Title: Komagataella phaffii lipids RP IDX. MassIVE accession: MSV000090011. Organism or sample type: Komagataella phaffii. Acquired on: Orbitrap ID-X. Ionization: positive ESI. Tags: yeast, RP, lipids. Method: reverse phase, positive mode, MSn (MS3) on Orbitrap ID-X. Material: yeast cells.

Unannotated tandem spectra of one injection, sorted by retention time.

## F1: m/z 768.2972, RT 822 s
TOP [> 70 %]: 423.162
HIGH [30–70 %]: 291.107 354.947
MID [10–30 %]: 159.080 223.154 283.008 284.976 297.032 299.083 355.370 358.848 365.188 370.964 371.295 439.263 497.160 513.145
LOW [≤ 10 %]: 90.969 271.109 340.850 349.151 366.295 369.874 371.732 424.001 424.667 498.354 616.752

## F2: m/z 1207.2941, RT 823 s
TOP [> 70 %]: 355.034 355.923
HIGH [30–70 %]: 221.135 281.042 299.213 340.989 355.357 428.963 615.580 670.925
MID [10–30 %]: 149.002 285.785 300.004 300.767 342.926 356.409 357.041 358.973 370.036 372.734 414.964 430.195 431.306 461.405 489.140 588.445 589.544 608.698

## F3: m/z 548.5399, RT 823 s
TOP [> 70 %]: 264.271
HIGH [30–70 %]: 282.257
MID [10–30 %]: 252.288 530.910
LOW [≤ 10 %]: 81.058 87.060 123.094 219.103 277.005 295.003 344.861 353.338 487.481 504.274 530.479

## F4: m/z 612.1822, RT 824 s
TOP [> 70 %]: 357.141 612.187
HIGH [30–70 %]: 355.100 356.047
MID [10–30 %]: 221.019 223.145 285.010 298.987 301.003 314.227 338.231 577.362
LOW [≤ 10 %]: 89.052 105.040 133.030 149.027 238.947 264.227 280.994 283.052 285.861 286.917 313.279 315.132 337.282 373.064 417.270 576.625

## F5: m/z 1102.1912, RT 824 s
TOP [> 70 %]: 891.143
HIGH [30–70 %]: 220.985 668.893 803.077 816.953
MID [10–30 %]: 148.837 238.907 281.061 282.312 298.926 344.794 416.251 594.850 609.191 712.883 714.768 729.100 816.210 817.978 978.864 979.195 1067.018
LOW [≤ 10 %]: 415.133 535.833 669.254 680.498 697.972 771.128

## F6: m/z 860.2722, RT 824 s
TOP [> 70 %]: 355.058
HIGH [30–70 %]: 359.052
MID [10–30 %]: 280.908 285.037 299.195 341.258 371.059 429.089 429.390
LOW [≤ 10 %]: 90.913 148.816 187.217 223.020 268.728 283.019 289.021 298.835 360.399 365.024 382.859 415.019 427.444 536.085 715.107 842.504

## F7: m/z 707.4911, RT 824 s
TOP [> 70 %]: 607.535 663.493
HIGH [30–70 %]: 551.560
MID [10–30 %]: 243.001 495.182 495.535 551.208 552.452 663.043 664.778
LOW [≤ 10 %]: 455.043 550.607 608.194 665.445

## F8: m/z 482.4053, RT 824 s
TOP [> 70 %]: 283.147
HIGH [30–70 %]: 89.068 133.156
MID [10–30 %]: 482.401
LOW [≤ 10 %]: 151.057 176.863 177.164 183.104 220.787 226.954 249.130 265.051 271.327 282.787 284.161 297.058 360.029 405.134

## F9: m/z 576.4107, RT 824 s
TOP [> 70 %]: 559.373
HIGH [30–70 %]: 132.992 447.225
MID [10–30 %]: 88.953 165.027 226.939 233.226 277.177
LOW [≤ 10 %]: 129.874 177.009 191.947 235.124 285.330 303.176 309.217 321.261 322.857 327.137 372.749 474.489 499.282

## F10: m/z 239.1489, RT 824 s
TOP [> 70 %]: 89.094
MID [10–30 %]: 151.125 163.131
LOW [≤ 10 %]: 97.014 105.099 118.899 133.004 152.839 188.925 197.186 221.887 222.248

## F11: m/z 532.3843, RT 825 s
TOP [> 70 %]: 515.386
HIGH [30–70 %]: 89.117 277.211 321.207 403.007 403.362
MID [10–30 %]: 177.206 209.070 515.705
LOW [≤ 10 %]: 86.914 119.083 141.886 142.949 160.967 175.080 233.124 275.180 279.059 282.933 297.062 303.202 328.867 349.726 359.075 385.276 396.687 404.376 516.308

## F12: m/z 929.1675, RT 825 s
TOP [> 70 %]: 175.021 227.138 551.273 668.279 678.757
HIGH [30–70 %]: 158.820 270.063 285.751 355.088 464.228 784.178 912.929
MID [10–30 %]: 132.990 163.881 249.290 250.091 544.905

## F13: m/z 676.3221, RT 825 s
TOP [> 70 %]: 355.040
HIGH [30–70 %]: 359.019 370.898 429.123 445.130
MID [10–30 %]: 285.348 297.139 299.009
LOW [≤ 10 %]: 90.943 149.044 166.977 179.129 214.961 223.031 238.940 261.134 281.042 284.937 340.971 356.043 362.940 371.283 371.933 382.684 401.996 431.253 536.964 658.997

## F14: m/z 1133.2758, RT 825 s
TOP [> 70 %]: 149.081 221.189 670.863 744.880 833.050
HIGH [30–70 %]: 222.082 223.005 224.914 239.206 285.065 298.981 355.246 403.052 477.229 535.031 611.061 657.153 670.145 699.186 744.052 847.127 921.303
MID [10–30 %]: 359.095 610.099 730.746 758.699 759.104 935.113

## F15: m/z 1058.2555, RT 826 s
TOP [> 70 %]: 668.948
HIGH [30–70 %]: 148.970 221.114 224.975 757.059
MID [10–30 %]: 167.135 239.051 299.262 340.966 371.095 400.941 446.947 460.943 474.981 534.961 594.867 682.941 742.790 743.111 845.264
LOW [≤ 10 %]: 285.007 298.943 355.001 536.427 608.850 730.978 844.847 951.707

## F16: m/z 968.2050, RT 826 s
TOP [> 70 %]: 298.970 355.139 415.008 668.966
HIGH [30–70 %]: 149.065 221.106 281.110 359.034 419.047 460.812 488.979 757.146
MID [10–30 %]: 167.006 222.884 224.806 238.837 284.945 370.973 372.906 401.211 489.417 534.914 552.854 563.019 579.025 595.047 609.337 622.861

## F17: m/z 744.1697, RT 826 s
TOP [> 70 %]: 355.056
HIGH [30–70 %]: 414.973 418.906 489.090
MID [10–30 %]: 184.086 221.029 225.053 239.049 281.169 298.740 299.143 359.071 400.950 419.387 429.035 460.939 534.971 711.169 744.173
LOW [≤ 10 %]: 90.925 104.958 149.039 269.137 285.024 358.738 461.364 623.058 686.320

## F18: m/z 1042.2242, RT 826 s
TOP [> 70 %]: 149.031 594.883
HIGH [30–70 %]: 166.914 221.010 223.022 239.040 461.115 534.851 608.973 668.991 743.029
MID [10–30 %]: 224.808 227.114 298.982 344.914 354.934 365.002 400.840 429.096 475.056 489.138 535.884 602.860 613.045 641.399 757.237 831.162 863.042

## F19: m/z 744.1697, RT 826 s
TOP [> 70 %]: 489.039
HIGH [30–70 %]: 355.111 400.974 727.290
MID [10–30 %]: 266.986 281.061 415.028 429.106 710.917 711.256
LOW [≤ 10 %]: 221.007 250.944 269.068 326.936 340.947 353.341 401.390 402.233 488.667 490.030 502.901 505.146 549.026 563.095 623.080 637.157 675.963 725.382

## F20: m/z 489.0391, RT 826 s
TOP [> 70 %]: 401.053
HIGH [30–70 %]: 72.940
MID [10–30 %]: 149.022 401.855
LOW [≤ 10 %]: 147.017 224.789 326.968 339.920 384.735 400.711 402.206 403.087 403.831 418.888 482.295

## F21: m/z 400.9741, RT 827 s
TOP [> 70 %]: 384.938 385.963
MID [10–30 %]: 386.970

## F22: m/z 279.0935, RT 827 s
TOP [> 70 %]: 149.027 222.911
HIGH [30–70 %]: 167.017 195.127 219.027 251.071
MID [10–30 %]: 56.984 201.104 223.230
LOW [≤ 10 %]: 113.002 117.150 177.171 178.230 179.088 194.010 197.121 215.097 232.931 261.263 262.206

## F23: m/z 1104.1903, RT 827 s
TOP [> 70 %]: 681.769 788.896 893.079
HIGH [30–70 %]: 281.003 876.850 891.134 892.130 965.084 981.081
MID [10–30 %]: 212.237 356.067 401.180 420.984 460.826 489.002 612.981 625.061 669.809 699.454 729.932 730.985 742.474 774.937 791.892 802.961 804.887 877.156 978.111

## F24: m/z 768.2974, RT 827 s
TOP [> 70 %]: 341.051 355.057 371.115
HIGH [30–70 %]: 429.123 445.051 627.649 725.417
MID [10–30 %]: 223.032 250.871 266.850 268.876 291.064 348.950 358.951 365.051 423.073 438.915 439.247 512.992 561.899 642.523 645.472 698.618 699.808 708.801 709.864 727.500 732.732

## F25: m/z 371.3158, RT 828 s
TOP [> 70 %]: 111.050 128.995
MID [10–30 %]: 71.018 101.141 147.014 259.102
LOW [≤ 10 %]: 73.073 91.103 102.003 171.100 177.155 184.938 233.067 268.141 281.269 284.978 319.177 329.275 355.143

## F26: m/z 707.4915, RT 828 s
TOP [> 70 %]: 551.244
HIGH [30–70 %]: 663.349
MID [10–30 %]: 89.095 123.158 439.037 440.098 495.392 496.213 515.716 576.562 607.312 610.004 663.876 664.586 665.690 689.852
LOW [≤ 10 %]: 263.142 494.703 551.649 552.178

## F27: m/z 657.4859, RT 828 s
TOP [> 70 %]: 301.232 386.053 589.547
HIGH [30–70 %]: 96.959 105.098 133.098 210.011 233.195 263.819 294.873 322.809 342.126 384.723 393.163
MID [10–30 %]: 119.007 176.212 316.809 461.209

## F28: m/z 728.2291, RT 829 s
TOP [> 70 %]: 355.036 371.024 429.104
MID [10–30 %]: 223.045 285.004 299.119 340.925 358.915
LOW [≤ 10 %]: 148.928 220.982 225.042 226.874 281.011 297.277 298.296 313.164 341.276 359.224 383.907 419.015 427.184 429.945 447.735 537.909 557.027 687.644 688.487 693.819

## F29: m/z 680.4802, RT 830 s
TOP [> 70 %]: 663.493
HIGH [30–70 %]: 495.244 551.336 607.368
MID [10–30 %]: 607.966
LOW [≤ 10 %]: 227.144 313.338 439.096 494.820 495.710 496.176 552.061 552.538 553.254 573.901 608.672 664.395 665.051

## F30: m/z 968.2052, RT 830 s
TOP [> 70 %]: 669.005
HIGH [30–70 %]: 148.991 534.979 757.074 845.217
MID [10–30 %]: 221.204 225.093 298.789 299.159 344.869 354.828 355.181 401.024 414.915 418.933 474.896 488.895 563.133 594.979 670.109 683.018
LOW [≤ 10 %]: 281.127 355.662 371.211 429.161 535.530 775.037 779.762

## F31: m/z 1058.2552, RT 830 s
TOP [> 70 %]: 149.037 221.161 222.038 669.144 669.993 744.026 845.123
HIGH [30–70 %]: 166.948 224.941 295.120 359.034 401.081 476.014 534.882 535.965 536.293 549.987 623.976 742.933 758.049 758.355 832.106 846.023
MID [10–30 %]: 475.122 610.029 655.781 846.385 864.023

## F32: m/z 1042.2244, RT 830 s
TOP [> 70 %]: 355.126
HIGH [30–70 %]: 149.114 220.948 414.913 429.097 832.164
MID [10–30 %]: 167.005 225.137 226.840 299.151 312.963 340.782 356.159 359.929 419.942 429.805 430.974 445.325 461.063 475.148 534.930 553.138 564.048 567.135 608.810 670.354 744.124 906.567

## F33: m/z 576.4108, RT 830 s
TOP [> 70 %]: 559.332
HIGH [30–70 %]: 447.235
MID [10–30 %]: 89.004 177.139 233.067 277.220
LOW [≤ 10 %]: 121.163 130.989 165.066 175.048 191.193 194.880 209.048 235.259 236.058 239.254 243.897 264.992 283.123 304.946 321.145 403.044 515.252 558.770 559.696

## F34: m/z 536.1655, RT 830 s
TOP [> 70 %]: 281.005 299.020
HIGH [30–70 %]: 414.913 503.094 519.575
MID [10–30 %]: 72.948 87.024 111.057 148.919 223.029 326.850 344.947 453.463 503.970
LOW [≤ 10 %]: 175.131 176.998 225.887 299.354 309.294 310.980 322.805 340.830 344.336 400.074 416.363 459.024 492.569 502.544

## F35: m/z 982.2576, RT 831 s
TOP [> 70 %]: 221.097 355.067
HIGH [30–70 %]: 149.022 225.016 239.052 285.029 475.048 534.965 594.978 609.007 682.968 697.096 771.080
MID [10–30 %]: 167.029 281.015 298.943 359.003 415.015 460.960 548.993 562.987 859.214
LOW [≤ 10 %]: 340.909 401.006 418.983 488.974 622.994 637.166

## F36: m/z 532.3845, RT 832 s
TOP [> 70 %]: 515.360
HIGH [30–70 %]: 403.211
MID [10–30 %]: 88.940 133.058 142.897 176.996 277.163
LOW [≤ 10 %]: 96.947 104.938 121.097 146.983 150.942 158.998 163.024 164.935 209.076 233.033 285.358 315.026 321.224 329.333 358.937 471.206 473.730 497.698 509.192 515.056 515.825

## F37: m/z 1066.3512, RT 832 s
TOP [> 70 %]: 227.106 355.100 423.268 497.303
HIGH [30–70 %]: 159.079 212.242 222.996 261.132 281.124 299.148 338.995 340.926 342.960 358.743 403.407 403.763 429.090 429.703 453.209 477.210 483.029 487.457 513.210 684.793 744.088 745.160 833.031 975.227

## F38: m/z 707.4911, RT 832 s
TOP [> 70 %]: 607.405 663.593
HIGH [30–70 %]: 608.580
MID [10–30 %]: 104.968 167.009 266.081 310.241 340.746 370.711 495.386 551.340 551.836 574.877 619.136 665.143 667.533 689.392

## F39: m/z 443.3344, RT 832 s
TOP [> 70 %]: 315.220 427.214
MID [10–30 %]: 89.090 121.012 133.019 146.980 165.047 269.116
LOW [≤ 10 %]: 85.112 86.985 90.893 110.900 129.046 177.061 185.171 203.075 233.114 235.085 251.175 270.052 277.113 315.750 320.955 327.148 376.977 397.174 409.143 428.026

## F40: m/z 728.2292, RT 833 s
TOP [> 70 %]: 355.045
HIGH [30–70 %]: 429.069
MID [10–30 %]: 223.116 285.019 371.171
LOW [≤ 10 %]: 105.089 118.940 171.088 191.116 221.066 224.819 226.991 281.036 297.160 299.068 340.925 355.678 356.164 358.937 369.006 372.864 421.397 429.660 441.141 449.331 455.350 486.221 656.228

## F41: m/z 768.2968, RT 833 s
TOP [> 70 %]: 354.986 371.046
MID [10–30 %]: 223.121 225.043 281.027 284.940 299.021 340.979 355.428 358.690 428.965 429.360
LOW [≤ 10 %]: 166.010 184.004 242.750 292.963 296.945 302.903 305.042 359.175 371.434 373.317 423.160 445.066 494.548 547.001 647.745 727.301

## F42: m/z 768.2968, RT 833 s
TOP [> 70 %]: 341.026 371.142 445.141
HIGH [30–70 %]: 355.060 429.124
MID [10–30 %]: 267.007 280.928 291.197 324.964 439.284 503.174 513.126 599.609 627.631 751.532
LOW [≤ 10 %]: 222.827 349.079 423.120 428.753 495.931 518.972 519.384 564.664 632.648 648.940 699.817 756.938 761.500

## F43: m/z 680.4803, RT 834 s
TOP [> 70 %]: 607.429 663.476
HIGH [30–70 %]: 495.303 551.371
LOW [≤ 10 %]: 371.124 383.052 439.109 496.258 496.564 552.266 553.005 608.274 609.106 661.544 662.594 663.117 663.996 664.476

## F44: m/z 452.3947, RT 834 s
TOP [> 70 %]: 239.198
HIGH [30–70 %]: 133.074
MID [10–30 %]: 88.991 104.967 197.141 227.062 317.045 319.201 435.451
LOW [≤ 10 %]: 154.975 163.096 176.923 179.125 180.872 182.093 192.121 193.108 195.104 239.832 247.984 269.233 343.190 385.356 411.020

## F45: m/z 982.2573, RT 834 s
TOP [> 70 %]: 221.084 355.108 771.140
HIGH [30–70 %]: 149.090 224.968 239.035 475.065 594.896 608.987 683.011 859.241
MID [10–30 %]: 166.971 281.103 284.958 299.121 341.073 358.945 371.073 401.001 414.863 415.176 429.051 460.969 534.928 548.887 697.116
LOW [≤ 10 %]: 295.013 418.895

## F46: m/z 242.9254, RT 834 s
TOP [> 70 %]: 106.982
HIGH [30–70 %]: 203.029
MID [10–30 %]: 143.129 156.192 161.154 172.889 178.082 202.234
LOW [≤ 10 %]: 120.879

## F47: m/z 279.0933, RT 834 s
TOP [> 70 %]: 223.125
HIGH [30–70 %]: 149.022 219.034 250.999
MID [10–30 %]: 167.149 194.935
LOW [≤ 10 %]: 57.088 58.067 81.059 124.889 144.995 173.028 189.068 205.199 210.923 220.232 225.220 233.294

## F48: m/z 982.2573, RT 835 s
TOP [> 70 %]: 239.094 771.076
HIGH [30–70 %]: 221.084 355.069 429.088 608.988 683.007 697.058 859.147
MID [10–30 %]: 167.055 225.042 295.102 299.061 359.028 371.101 415.037 475.002 489.054 534.969 549.021 563.073 594.935 623.036 637.091 785.129
LOW [≤ 10 %]: 149.045 313.113 418.995

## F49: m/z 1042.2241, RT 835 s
TOP [> 70 %]: 355.087
HIGH [30–70 %]: 149.009 284.971 358.940 371.004 535.193 669.058
MID [10–30 %]: 167.009 221.090 223.180 226.787 298.747 299.077 341.046 341.391 428.871 460.883 549.569 562.956 566.799 609.034 622.959 683.067 743.066 757.719 831.019 919.159 935.292

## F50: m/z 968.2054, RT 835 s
TOP [> 70 %]: 148.936 534.840 669.903 758.019
HIGH [30–70 %]: 221.225 238.987 281.041 284.933 414.940 461.127 461.978 594.959 846.155
MID [10–30 %]: 224.906 226.924 354.931 356.008 416.007 488.890 489.925 535.890 548.990 563.983 581.002 595.794 624.096 742.931 862.228

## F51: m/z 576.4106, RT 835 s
TOP [> 70 %]: 559.502
HIGH [30–70 %]: 133.068
MID [10–30 %]: 123.030 165.055 233.109 277.290 447.351
LOW [≤ 10 %]: 150.851 164.099 167.055 177.157 209.022 211.223 221.057 234.862 244.727 276.965 285.286 321.316 353.143 371.011 440.139 444.430 479.813 558.480 559.877 560.305
